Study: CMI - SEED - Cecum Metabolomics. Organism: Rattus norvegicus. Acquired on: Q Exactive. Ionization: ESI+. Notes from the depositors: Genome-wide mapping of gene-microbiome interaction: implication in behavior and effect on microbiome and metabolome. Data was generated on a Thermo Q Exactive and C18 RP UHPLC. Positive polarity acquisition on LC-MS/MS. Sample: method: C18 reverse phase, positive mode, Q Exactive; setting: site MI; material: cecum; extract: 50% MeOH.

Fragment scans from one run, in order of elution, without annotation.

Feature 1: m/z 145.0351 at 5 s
# MAIN PEAKS (over 20%)
122.019
# OTHER PEAKS (up to 20%)
126.956; 121.966; 104.008; 97.008; 84.960

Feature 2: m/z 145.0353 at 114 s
# MAIN PEAKS (over 20%)
122.019
# OTHER PEAKS (up to 20%)
121.966; 97.007; 84.960

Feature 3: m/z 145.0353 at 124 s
# MAIN PEAKS (over 20%)
122.019
# OTHER PEAKS (up to 20%)
121.966; 104.009; 97.008; 84.960

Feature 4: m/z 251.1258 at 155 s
# MAIN PEAKS (over 20%)
251.125
# OTHER PEAKS (up to 20%)
176.798; 148.983; 145.012; 136.076; 80.886; 68.069; 65.087

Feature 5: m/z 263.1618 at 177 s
# MAIN PEAKS (over 20%)
263.160; 70.065
# OTHER PEAKS (up to 20%)
120.081; 52.072

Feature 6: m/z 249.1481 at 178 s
# MAIN PEAKS (over 20%)
249.146; 231.138; 203.143; 189.127
# OTHER PEAKS (up to 20%)
232.141; 226.954; 217.087; 185.930; 185.132; 175.111; 163.111; 161.133; 145.101; 143.085; 131.086; 119.086; 113.096; 107.085; 105.069; 88.075; 84.960

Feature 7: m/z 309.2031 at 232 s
# MAIN PEAKS (over 20%)
309.203
# OTHER PEAKS (up to 20%)
290.782; 281.091; 263.242; 263.081; 188.142; 82.065; 52.037

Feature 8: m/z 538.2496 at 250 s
# MAIN PEAKS (over 20%)
538.252; 148.004
# OTHER PEAKS (up to 20%)
502.260; 413.266; 281.209; 65.018; 50.957

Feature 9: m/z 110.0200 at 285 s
# MAIN PEAKS (over 20%)
87.004
# OTHER PEAKS (up to 20%)
96.010; 81.071; 77.999; 72.938; 67.055

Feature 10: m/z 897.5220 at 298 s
# MAIN PEAKS (over 20%)
489.238; 80.948
# OTHER PEAKS (up to 20%)
705.718; 453.259; 154.009

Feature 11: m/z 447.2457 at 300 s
# MAIN PEAKS (over 20%)
447.241; 411.221
# OTHER PEAKS (up to 20%)
429.235; 411.003; 236.800; 212.153; 99.856; 82.884; 75.915

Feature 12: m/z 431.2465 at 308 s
# MAIN PEAKS (over 20%)
413.235
# OTHER PEAKS (up to 20%)
239.916; 175.148; 173.963; 94.014

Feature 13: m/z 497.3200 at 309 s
# MAIN PEAKS (over 20%)
497.323
# OTHER PEAKS (up to 20%)
452.325; 125.907; 82.945

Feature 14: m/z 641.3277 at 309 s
# MAIN PEAKS (over 20%)
337.150; 315.167; 224.066; 212.066
# OTHER PEAKS (up to 20%)
420.455; 349.149; 338.154; 225.069

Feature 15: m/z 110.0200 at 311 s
# MAIN PEAKS (over 20%)
87.004
# OTHER PEAKS (up to 20%)
96.009; 77.999; 72.937; 67.055

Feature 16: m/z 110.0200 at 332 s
# MAIN PEAKS (over 20%)
87.004
# OTHER PEAKS (up to 20%)
96.009; 90.948; 88.004; 77.999; 72.937; 67.055

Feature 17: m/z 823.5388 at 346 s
# MAIN PEAKS (over 20%)
449.257; 431.247; 413.237
# OTHER PEAKS (up to 20%)
604.914; 536.390; 467.271; 450.259; 432.251; 270.699; 253.837; 211.028; 54.923

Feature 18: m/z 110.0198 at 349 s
# MAIN PEAKS (over 20%)
87.004
# OTHER PEAKS (up to 20%)
96.009; 90.948; 81.070; 77.999; 72.937; 67.055

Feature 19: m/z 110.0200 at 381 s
# MAIN PEAKS (over 20%)
87.004
# OTHER PEAKS (up to 20%)
96.009; 90.948; 88.004; 77.999; 72.937; 67.055

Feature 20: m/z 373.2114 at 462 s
# MAIN PEAKS (over 20%)
373.212
# OTHER PEAKS (up to 20%)
179.750; 156.439; 110.712; 100.322; 59.476

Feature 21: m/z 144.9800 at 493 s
# MAIN PEAKS (over 20%)
121.966
# OTHER PEAKS (up to 20%)
144.982; 103.956; 62.929

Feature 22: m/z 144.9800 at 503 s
# MAIN PEAKS (over 20%)
121.966
# OTHER PEAKS (up to 20%)
144.982; 103.956; 62.929

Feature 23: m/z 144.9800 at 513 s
# MAIN PEAKS (over 20%)
121.966; 62.929
# OTHER PEAKS (up to 20%)
144.982; 103.955

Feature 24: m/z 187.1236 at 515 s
# MAIN PEAKS (over 20%)
187.123; 122.965; 88.022
# OTHER PEAKS (up to 20%)
145.981; 83.086

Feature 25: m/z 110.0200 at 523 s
# MAIN PEAKS (over 20%)
87.004
# OTHER PEAKS (up to 20%)
97.009; 96.009; 90.948; 88.004; 77.999; 72.937; 69.045

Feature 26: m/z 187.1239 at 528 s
# MAIN PEAKS (over 20%)
187.123; 88.022
# OTHER PEAKS (up to 20%)
145.980; 122.964; 83.086

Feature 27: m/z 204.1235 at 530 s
# MAIN PEAKS (over 20%)
131.974; 113.964
# OTHER PEAKS (up to 20%)
162.128; 154.990; 90.948; 72.937

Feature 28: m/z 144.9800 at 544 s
# MAIN PEAKS (over 20%)
121.966
# OTHER PEAKS (up to 20%)
144.982; 103.956; 62.929

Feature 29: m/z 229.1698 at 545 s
# MAIN PEAKS (over 20%)
229.170
# OTHER PEAKS (up to 20%)
56.914

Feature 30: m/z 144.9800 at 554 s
# MAIN PEAKS (over 20%)
121.966
# OTHER PEAKS (up to 20%)
144.982; 103.955; 62.929

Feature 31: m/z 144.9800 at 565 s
# MAIN PEAKS (over 20%)
121.966
# OTHER PEAKS (up to 20%)
144.982; 103.956; 62.929

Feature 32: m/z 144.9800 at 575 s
# MAIN PEAKS (over 20%)
121.966
# OTHER PEAKS (up to 20%)
144.982; 120.965; 103.956; 62.929

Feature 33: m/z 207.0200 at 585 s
# MAIN PEAKS (over 20%)
133.974; 115.964
# OTHER PEAKS (up to 20%)
184.002; 165.991; 148.112; 59.895; 52.056

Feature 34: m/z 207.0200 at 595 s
# MAIN PEAKS (over 20%)
133.975; 115.964
# OTHER PEAKS (up to 20%)
184.001; 165.991; 149.901; 113.096; 101.891; 83.021; 76.063; 54.894

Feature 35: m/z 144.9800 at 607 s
# MAIN PEAKS (over 20%)
121.966
# OTHER PEAKS (up to 20%)
120.964; 103.956; 62.929

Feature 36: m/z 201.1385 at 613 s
# MAIN PEAKS (over 20%)
201.138
# OTHER PEAKS (up to 20%)
54.993

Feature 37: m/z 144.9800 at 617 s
# MAIN PEAKS (over 20%)
121.966
# OTHER PEAKS (up to 20%)
103.956; 62.929

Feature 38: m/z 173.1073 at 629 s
# MAIN PEAKS (over 20%)
173.107
# OTHER PEAKS (up to 20%)
118.967; 89.955; 73.100

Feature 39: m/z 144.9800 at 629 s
# MAIN PEAKS (over 20%)
121.966
# OTHER PEAKS (up to 20%)
144.982; 103.956; 62.929

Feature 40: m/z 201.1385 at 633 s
# MAIN PEAKS (over 20%)
201.138
# OTHER PEAKS (up to 20%)
152.933; 66.944

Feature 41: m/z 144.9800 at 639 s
# MAIN PEAKS (over 20%)
121.966
# OTHER PEAKS (up to 20%)
144.982; 103.956; 62.929

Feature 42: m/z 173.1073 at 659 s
# MAIN PEAKS (over 20%)
173.107
# OTHER PEAKS (up to 20%)
93.065

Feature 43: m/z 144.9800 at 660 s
# MAIN PEAKS (over 20%)
121.966
# OTHER PEAKS (up to 20%)
144.982; 103.956; 62.929

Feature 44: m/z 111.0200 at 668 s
# MAIN PEAKS (over 20%)
70.065; 69.045

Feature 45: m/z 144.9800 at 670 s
# MAIN PEAKS (over 20%)
121.966
# OTHER PEAKS (up to 20%)
144.982; 103.956; 62.929

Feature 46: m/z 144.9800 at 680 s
# MAIN PEAKS (over 20%)
121.966
# OTHER PEAKS (up to 20%)
144.982; 103.956; 62.929

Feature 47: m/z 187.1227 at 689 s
# MAIN PEAKS (over 20%)
187.123
# OTHER PEAKS (up to 20%)
123.964; 87.886; 70.961; 70.888; 62.078; 52.072

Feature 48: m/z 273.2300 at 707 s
# MAIN PEAKS (over 20%)
273.233
# OTHER PEAKS (up to 20%)
230.190

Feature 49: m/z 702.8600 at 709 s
# MAIN PEAKS (over 20%)
226.952; 158.964; 90.977
# OTHER PEAKS (up to 20%)
542.120; 430.910; 398.160; 362.927; 294.939
